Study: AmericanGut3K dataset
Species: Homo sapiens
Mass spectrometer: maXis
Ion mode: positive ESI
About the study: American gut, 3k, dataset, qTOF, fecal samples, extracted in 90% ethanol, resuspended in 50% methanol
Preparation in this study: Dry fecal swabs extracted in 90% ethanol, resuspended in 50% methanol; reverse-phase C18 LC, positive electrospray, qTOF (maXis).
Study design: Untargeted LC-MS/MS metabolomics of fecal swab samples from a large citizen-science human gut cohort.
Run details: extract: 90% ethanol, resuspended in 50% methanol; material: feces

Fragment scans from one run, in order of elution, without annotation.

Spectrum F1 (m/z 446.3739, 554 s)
95.084=8
97.098=8
110.112=9
123.115=10
125.131=9
139.074=28
161.061=10
162.065=7
164.081=8
165.090=25
175.073=8
176.082=17
187.110=7
189.089=22
190.102=9
191.104=14
193.085=13
203.107=46
204.112=8
217.119=9
231.134=12
233.230=9
427.355=11
428.364=100
429.365=35
430.383=9
443.339=12
444.341=12

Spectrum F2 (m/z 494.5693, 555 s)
85.101=4
98.984=96
116.995=7
267.172=26
435.359=29
436.367=7
453.332=6
494.566=100

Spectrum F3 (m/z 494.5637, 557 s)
98.984=80
116.994=5
187.041=2
267.172=12
435.358=15
436.366=6
453.335=3
494.567=100

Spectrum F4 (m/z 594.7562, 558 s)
77.040=13
108.084=16
117.092=100
128.108=18
158.117=17
158.970=12
165.089=28
175.135=44
176.147=13
186.131=28
201.815=23
204.154=18
215.144=22
233.175=28
237.231=14
240.844=12
262.197=20
264.267=39
307.202=16
309.320=18
310.311=41
325.309=13
390.257=15
392.259=13
576.528=18
591.490=13
591.551=16
592.513=15

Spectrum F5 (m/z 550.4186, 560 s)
81.069=24
95.085=28
105.071=29
116.067=17
118.086=23
131.085=22
132.093=16
133.103=20
143.084=16
145.100=19
147.116=19
151.113=17
157.096=21
159.118=25
161.130=18
165.089=30
170.102=23
173.135=21
175.147=19
181.102=37
249.165=16
262.255=22
270.278=16
458.358=48
459.358=31
532.505=16
548.505=26
550.410=100

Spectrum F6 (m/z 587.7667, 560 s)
95.082=7
101.095=8
106.054=7
117.090=100
118.093=15
137.037=7
137.109=7
165.084=13
175.133=65
180.016=6
232.013=7
233.175=25
242.933=6
253.274=7
269.209=9
291.219=15
310.362=8
326.252=7
349.255=11
367.398=7
465.301=7
493.401=9
558.018=15
566.496=9
584.429=7
584.556=11
585.504=16
586.049=19

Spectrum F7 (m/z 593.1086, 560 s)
81.031=17
83.088=10
87.043=12
115.075=19
117.091=100
119.103=10
165.092=36
166.093=12
166.130=11
175.133=59
186.122=14
195.151=10
215.144=26
233.176=57
242.196=12
244.167=22
245.117=10
255.155=12
273.187=28
282.269=13
291.214=19
292.302=13
307.256=17
310.312=35
447.282=15
576.571=20
577.390=10
591.503=11

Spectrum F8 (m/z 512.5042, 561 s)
81.071=4
95.086=3
236.239=5
240.267=7
242.248=29
243.250=6
252.267=27
253.271=10
264.266=3
270.278=42
271.282=9
288.288=12
289.294=3
476.481=5
477.487=3
492.473=6
493.473=4
494.492=85
495.496=33
496.496=6
509.549=6
510.548=3
512.506=100

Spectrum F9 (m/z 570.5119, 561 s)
98.108=11
102.057=11
109.102=37
113.138=11
119.086=16
121.101=33
138.101=15
161.127=13
175.143=13
223.160=15
233.176=13
238.254=28
249.167=11
264.271=17
318.120=11
492.470=13
493.467=11
510.486=100
511.489=30
537.455=11
550.520=34
552.503=34
553.496=14
567.418=15
568.401=15
568.444=28
568.529=19
570.512=50

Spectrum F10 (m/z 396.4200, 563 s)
97.062=1
101.058=1
121.101=1
133.101=1
147.077=2
147.124=1
162.138=1
167.178=2
172.169=3
173.170=1
181.122=1
200.199=2
204.144=1
228.235=2
229.234=1
247.089=2
270.281=1
271.228=1
284.292=2
285.203=1
333.886=1
392.115=2
394.346=1
396.422=100

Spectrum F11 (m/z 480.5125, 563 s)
98.982=19
127.069=2
133.087=2
190.886=2
219.175=2
230.186=1
254.256=2
256.263=8
285.249=2
312.328=2
314.753=3
319.341=2
320.329=2
331.297=2
374.062=2
389.282=1
418.324=1
419.245=2
435.364=2
436.483=2
450.494=2
460.234=3
462.277=2
464.358=2
477.316=2
477.487=2
478.497=14
480.516=100

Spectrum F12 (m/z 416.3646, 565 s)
122.072=3
137.059=2
138.067=2
150.067=15
151.075=73
152.080=13
164.083=3
177.089=4
191.106=14
205.123=2
416.366=100

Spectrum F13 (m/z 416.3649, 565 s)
122.074=1
123.079=2
150.067=6
151.075=44
152.081=6
164.083=2
177.091=4
191.107=9
205.122=2
416.365=100

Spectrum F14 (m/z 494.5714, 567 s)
87.044=3
98.984=31
116.994=1
133.865=1
169.193=2
187.038=1
191.107=1
267.170=5
271.216=1
271.318=1
284.293=1
293.246=1
296.293=1
432.506=1
435.363=8
436.369=2
437.373=1
454.351=2
457.307=1
459.193=1
492.406=1
492.512=2
492.553=1
494.568=100

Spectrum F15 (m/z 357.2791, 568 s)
81.068=8
89.059=7
95.083=7
106.073=7
123.119=5
129.066=6
133.099=7
135.115=11
144.095=8
149.132=12
163.112=7
173.126=13
175.148=7
187.149=13
201.165=12
213.161=5
215.182=12
225.953=6
226.256=5
227.149=7
235.138=6
261.192=7
275.205=6
301.227=8
321.255=5
338.337=15
355.244=9
357.275=100

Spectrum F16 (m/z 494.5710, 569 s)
98.984=41
116.995=3
227.151=2
267.173=7
268.174=2
269.178=1
270.316=2
285.182=1
435.357=7
436.363=2
492.424=1
492.498=2
494.565=100

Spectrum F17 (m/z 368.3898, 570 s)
81.071=4
91.057=4
124.109=4
131.079=4
139.115=3
155.081=4
159.115=4
174.118=4
187.121=15
210.221=3
286.006=3
326.344=4
355.321=5
366.288=7
366.332=5
366.372=6
368.391=100

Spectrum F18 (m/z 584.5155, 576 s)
95.087=4
135.115=4
153.125=4
171.140=4
191.173=4
247.244=6
252.269=37
253.273=6
265.252=30
266.262=7
267.259=4
270.279=21
271.285=3
272.259=6
283.264=41
284.265=14
312.287=6
313.299=4
314.274=3
476.488=6
506.498=15
508.503=5
524.505=100
525.508=33
542.516=4
566.514=37
567.514=22
568.530=3

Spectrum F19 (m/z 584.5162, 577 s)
83.088=7
95.086=6
97.103=4
129.093=7
163.150=4
177.164=4
247.248=7
248.244=5
252.270=47
253.272=8
265.253=27
266.255=9
267.253=4
270.279=17
272.259=6
283.264=57
284.266=12
299.255=4
476.479=8
488.487=4
506.490=25
507.497=7
524.504=100
525.509=42
527.514=5
566.512=51
567.520=20
568.515=5

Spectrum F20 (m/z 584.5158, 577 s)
81.068=4
83.088=4
109.101=6
123.116=6
135.117=7
151.151=4
177.165=4
191.178=5
247.235=5
248.248=4
252.271=30
253.273=4
263.235=5
265.251=40
266.255=4
270.281=12
283.262=88
284.266=14
299.257=5
303.229=4
506.492=18
507.492=4
524.504=100
525.508=33
526.512=8
547.511=7
566.515=63
567.521=23

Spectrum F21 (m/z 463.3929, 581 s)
98.956=9
98.984=100
109.100=8
111.116=4
161.131=5
162.054=6
191.109=4
207.036=8
267.163=12
268.175=6
291.299=4
292.983=4
300.274=4
310.355=6
311.288=6
461.375=4
461.409=5
461.485=4
463.398=12

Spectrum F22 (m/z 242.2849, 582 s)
167.110=6
242.285=100

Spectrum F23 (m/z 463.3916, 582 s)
86.105=4
98.958=5
98.984=100
121.100=4
131.087=3
144.087=4
147.885=5
207.030=6
207.065=4
225.038=8
239.154=4
347.368=3
422.358=4
445.413=4
460.472=6
461.378=6
463.396=12

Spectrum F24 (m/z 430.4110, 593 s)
111.115=60
119.078=68
135.118=66
151.095=62
163.117=48
167.075=84
205.123=64
243.210=100
371.101=64
397.389=86
398.389=48
412.403=62
427.305=38
427.396=34
428.317=76
428.394=88

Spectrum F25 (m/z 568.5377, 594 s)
87.056=10
105.070=8
140.150=9
212.219=10
215.173=13
239.256=8
252.269=23
266.287=12
270.279=10
278.259=10
282.280=12
283.260=9
284.289=10
302.243=9
310.313=13
312.295=17
326.252=9
343.265=10
490.495=16
508.511=100
509.427=10
509.512=18
550.519=24
551.527=19
566.418=10
566.536=13
566.594=9
568.531=48

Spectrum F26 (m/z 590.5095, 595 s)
81.067=8
107.085=11
115.078=8
133.055=10
133.101=16
147.125=8
163.149=7
167.151=11
175.129=11
189.124=7
256.258=8
262.255=7
265.262=9
268.214=10
305.247=12
313.252=9
361.270=11
477.393=8
508.508=12
532.497=8
569.555=8
573.443=14
587.401=11
587.456=11
587.508=32
588.382=12
588.513=25
590.515=100

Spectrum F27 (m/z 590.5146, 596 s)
85.096=6
94.070=6
122.903=6
139.112=6
149.135=6
161.123=8
179.137=7
221.194=5
256.263=6
265.214=6
265.257=6
273.223=6
281.050=6
305.238=12
306.251=7
309.332=9
310.308=5
318.250=7
333.278=12
340.354=6
536.427=6
569.502=10
570.513=7
587.506=60
587.580=7
588.403=9
588.509=22
590.514=100

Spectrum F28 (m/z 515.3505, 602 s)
83.048=9
98.984=10
188.072=6
189.093=9
358.052=6
362.307=5
374.287=8
461.373=5
469.437=7
475.364=7
498.506=6
501.509=6
512.411=7
512.510=6
513.402=8
513.479=10
513.764=6
515.351=100

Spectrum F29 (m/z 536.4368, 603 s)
85.065=13
97.099=19
107.086=25
119.089=19
123.117=15
157.098=15
159.116=16
161.137=24
175.147=27
177.165=22
197.134=15
201.164=14
270.282=42
282.250=13
282.280=34
284.293=55
294.227=16
299.307=14
444.375=45
445.382=35
516.499=14
520.514=15
522.451=23
522.527=94
533.523=15
533.566=22
534.566=24
536.435=100

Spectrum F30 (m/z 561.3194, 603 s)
81.073=5
86.103=6
117.093=5
123.120=4
124.088=9
163.042=4
165.093=9
165.127=5
183.065=5
187.063=5
264.264=7
284.268=8
309.321=7
336.294=5
374.340=5
414.953=4
429.385=5
457.282=8
515.326=10
517.499=7
543.465=5
558.528=6
559.240=10
559.381=100
559.505=8
559.540=7
559.680=5
561.320=100

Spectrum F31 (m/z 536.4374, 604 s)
119.085=29
120.089=11
139.151=15
145.098=27
157.099=15
173.132=26
175.150=15
177.168=26
183.116=13
189.162=14
203.181=30
209.131=14
256.262=30
264.260=18
266.282=15
270.279=20
282.278=19
284.292=24
444.376=80
445.376=21
522.521=72
533.313=13
533.344=12
533.537=14
534.422=11
534.497=16
534.558=51
536.440=100

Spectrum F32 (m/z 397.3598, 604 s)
117.073=11
151.095=10
174.114=8
185.110=7
187.121=32
188.124=9
201.137=12
203.182=9
228.138=5
307.154=6
353.225=8
367.189=6
383.350=5
397.357=100

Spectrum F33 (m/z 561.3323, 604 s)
84.084=9
124.089=16
137.978=8
141.127=9
165.090=20
166.094=10
177.158=8
210.117=12
215.088=7
217.122=8
243.212=7
252.265=14
258.098=6
280.259=15
322.279=9
357.018=7
390.740=9
427.748=10
473.279=9
515.311=22
516.371=7
542.498=8
550.326=8
558.439=7
558.512=13
559.311=17
559.380=100
559.518=11

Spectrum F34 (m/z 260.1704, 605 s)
147.065=39
161.095=39
175.062=100
176.067=90
231.150=28
258.272=46

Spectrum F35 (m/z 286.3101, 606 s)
175.067=9
186.058=5
188.072=7
240.061=6
269.099=6
284.341=18
286.310=100

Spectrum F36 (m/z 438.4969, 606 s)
81.900=5
87.041=10
97.101=7
98.984=100
116.992=24
121.105=7
147.117=12
267.176=6
434.675=4
435.014=4
436.273=7
436.393=14
436.447=14
436.483=5

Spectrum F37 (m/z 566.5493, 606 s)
85.065=12
110.100=12
145.099=10
157.105=11
206.036=10
252.278=17
253.276=16
256.262=28
265.259=12
270.280=38
284.298=24
285.280=11
293.311=10
296.310=16
310.307=18
350.237=12
490.505=31
508.509=100
509.509=25
529.491=12
531.521=10
548.544=92
549.544=18
550.504=21
550.532=21
563.381=12
563.515=19
566.554=53

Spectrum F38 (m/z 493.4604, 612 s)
81.070=79
93.068=87
98.983=63
108.079=92
123.117=63
151.109=100
187.125=89
232.136=82
238.225=74
256.265=84
266.249=79
267.173=55
306.282=45
350.679=84
412.376=66
413.660=82
443.203=42
443.463=82
475.444=82
477.475=79
491.420=68

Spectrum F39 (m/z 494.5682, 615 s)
98.984=3
99.061=1
127.145=1
139.113=2
187.032=1
203.090=1
226.866=1
232.127=2
233.140=2
240.232=2
242.292=2
270.319=2
289.810=2
308.175=2
311.167=1
392.168=2
406.793=1
426.415=1
432.200=1
452.066=1
454.303=1
474.411=1
475.461=2
488.825=2
492.469=1
492.513=2
492.926=2
494.565=100

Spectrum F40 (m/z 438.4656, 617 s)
87.042=9
98.965=4
98.983=18
111.117=20
114.949=6
115.076=6
155.135=5
187.149=4
195.169=6
204.145=5
242.253=6
270.263=10
271.318=4
354.325=6
367.231=5
387.393=3
393.324=3
395.254=4
436.385=5
436.448=7
436.742=4
438.466=100

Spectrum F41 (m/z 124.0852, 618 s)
83.059=5
124.086=100

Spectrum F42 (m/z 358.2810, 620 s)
93.072=12
95.084=13
110.105=11
121.103=13
123.117=11
133.100=22
135.111=12
136.074=10
137.132=17
149.106=12
149.132=17
153.123=18
161.126=11
162.140=12
163.150=18
164.149=11
167.109=11
189.164=10
202.167=14
203.179=11
205.165=14
217.191=14
247.168=26
261.186=18
262.194=23
339.253=13
356.288=14
358.282=100

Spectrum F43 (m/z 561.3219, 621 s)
85.027=10
92.057=8
115.076=8
119.082=9
139.146=8
149.096=8
154.063=8
154.120=11
175.147=8
179.139=13
228.187=8
242.154=9
245.220=17
263.235=30
264.243=8
282.259=13
283.265=29
289.887=12
359.197=10
407.185=9
469.318=12
515.326=17
540.564=8
558.534=10
559.098=9
559.379=100
559.470=11
561.326=99

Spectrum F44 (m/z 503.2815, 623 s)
106.062=12
162.109=8
183.117=8
228.232=6
325.042=9
427.190=9
457.270=14
458.273=13
500.376=15
500.485=15
501.332=10
501.382=6
501.418=5
501.493=7
503.279=100

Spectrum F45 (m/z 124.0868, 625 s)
80.922=5
124.087=100

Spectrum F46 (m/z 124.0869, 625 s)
123.090=10
123.964=17
124.087=100

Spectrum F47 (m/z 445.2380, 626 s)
149.097=5
161.130=8
180.101=5
191.104=5
204.100=4
212.052=8
222.126=5
228.074=4
360.119=5
381.309=8
391.703=9
399.235=17
426.303=4
427.348=6
442.326=4
442.426=5
443.218=9
443.289=17
443.344=10
445.244=100

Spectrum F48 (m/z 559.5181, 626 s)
111.112=3
113.129=3
139.113=3
165.092=4
207.170=7
235.242=4
245.222=4
283.264=7
283.286=4
285.262=4
303.251=3
311.295=13
332.303=3
454.147=3
503.533=3
515.313=3
516.316=3
522.434=4
538.556=4
541.443=3
556.382=6
556.481=3
556.539=15
556.596=3
557.388=5
557.527=9
557.563=8
559.523=100

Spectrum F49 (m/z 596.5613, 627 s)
123.088=13
135.118=12
137.096=11
182.179=9
256.259=14
264.268=17
266.282=33
270.276=12
280.300=9
281.310=17
284.293=19
319.269=10
327.311=14
327.341=10
358.333=9
518.534=9
519.519=11
521.534=9
534.532=21
536.537=75
537.546=60
538.546=31
578.547=39
579.554=29
581.511=12
593.561=11
594.608=10
596.565=100

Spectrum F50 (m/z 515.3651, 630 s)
81.069=97
83.083=61
133.087=64
151.109=83
225.128=78
261.119=69
274.215=53
291.050=61
460.312=44
470.313=72
512.466=100
512.507=94
513.382=69
513.414=53
513.506=69

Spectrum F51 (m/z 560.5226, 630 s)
109.101=9
122.072=12
124.085=10
137.099=10
139.151=13
165.086=18
195.112=11
217.120=9
221.229=10
263.230=24
264.276=17
278.281=9
296.295=9
308.295=9
309.148=10
328.254=11
359.167=15
457.268=10
515.297=13
516.335=11
524.495=11
542.365=10
544.497=16
557.515=17
558.491=10
558.533=13
558.965=11
560.519=100

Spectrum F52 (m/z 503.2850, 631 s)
98.983=6
116.986=5
119.083=6
122.087=6
298.730=4
308.282=3
311.291=5
357.190=4
376.117=5
415.228=10
457.246=5
457.281=14
458.276=9
483.345=3
485.343=4
501.385=9
501.428=4
501.503=4
503.281=100
